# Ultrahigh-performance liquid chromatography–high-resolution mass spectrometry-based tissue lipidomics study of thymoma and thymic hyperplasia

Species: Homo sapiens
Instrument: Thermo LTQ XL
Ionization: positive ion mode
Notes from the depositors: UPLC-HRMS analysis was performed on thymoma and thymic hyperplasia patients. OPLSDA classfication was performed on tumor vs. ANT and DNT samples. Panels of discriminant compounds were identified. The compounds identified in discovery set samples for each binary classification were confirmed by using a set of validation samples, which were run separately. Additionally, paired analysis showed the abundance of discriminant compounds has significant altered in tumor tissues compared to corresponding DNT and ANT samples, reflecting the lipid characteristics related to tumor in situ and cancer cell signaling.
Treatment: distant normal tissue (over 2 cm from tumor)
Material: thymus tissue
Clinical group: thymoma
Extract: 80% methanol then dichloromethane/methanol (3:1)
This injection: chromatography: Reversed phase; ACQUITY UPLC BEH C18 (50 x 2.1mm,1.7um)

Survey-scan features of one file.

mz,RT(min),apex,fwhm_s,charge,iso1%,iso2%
565.536,8.97,6.7e3,12,-,-,-
609.591,8.97,5.9e3,15,1,36,-
429.177,8.97,4.7e3,21,-,-,-
761.671,8.97,4.4e3,17,-,-,-
916.543,8.97,4.4e3,15,-,-,-
810.686,8.97,3.4e3,12,-,-,-
759.581,8.97,3.3e3,15,-,-,-
810.511,8.97,3.2e3,12,-,-,-
838.555,8.97,3.2e3,30,-,-,-
849.559,8.97,3.0e3,14,-,-,-
761.402,8.97,2.9e3,9,-,-,-
196.926,8.97,2.7e3,21,-,-,-
927.567,8.97,2.6e3,16,-,-,-
190.274,8.97,2.6e3,11,-,-,-
198.722,8.99,6.7e3,15,-,-,-
760.885,8.99,5.4e3,9,-,-,-
795.570,8.99,4.2e3,17,2,67,-
760.296,8.99,3.4e3,8,2,125,-
759.070,8.99,2.9e3,11,-,-,-
241.414,8.99,2.8e3,21,-,-,-
760.613,9.00,4.6e4,17,1,33,-
782.564,9.00,2.6e4,16,1,36,-
760.721,9.00,6.1e3,9,-,-,-
760.352,9.00,3.3e3,11,2,91,-
763.027,9.00,2.9e3,8,-,-,-
760.322,9.00,2.8e3,13,-,-,-
761.618,9.02,2.0e4,15,-,-,-
760.532,9.02,1.8e4,16,-,-,-
760.479,9.02,8.3e3,19,-,-,-
760.402,9.02,5.0e3,15,3,139,-
760.366,9.02,3.4e3,8,2,115,-
564.533,9.04,1.6e4,11,-,-,-
794.567,9.04,7.5e3,13,-,-,-
848.554,9.04,6.4e3,16,-,-,-
832.578,9.04,4.4e3,14,-,-,-
202.652,9.04,3.9e3,14,-,-,-
965.647,9.04,3.7e3,21,-,-,-
198.730,9.04,3.5e3,19,-,-,-
839.622,9.04,2.9e3,16,-,-,-
760.338,9.04,2.9e3,9,-,-,-
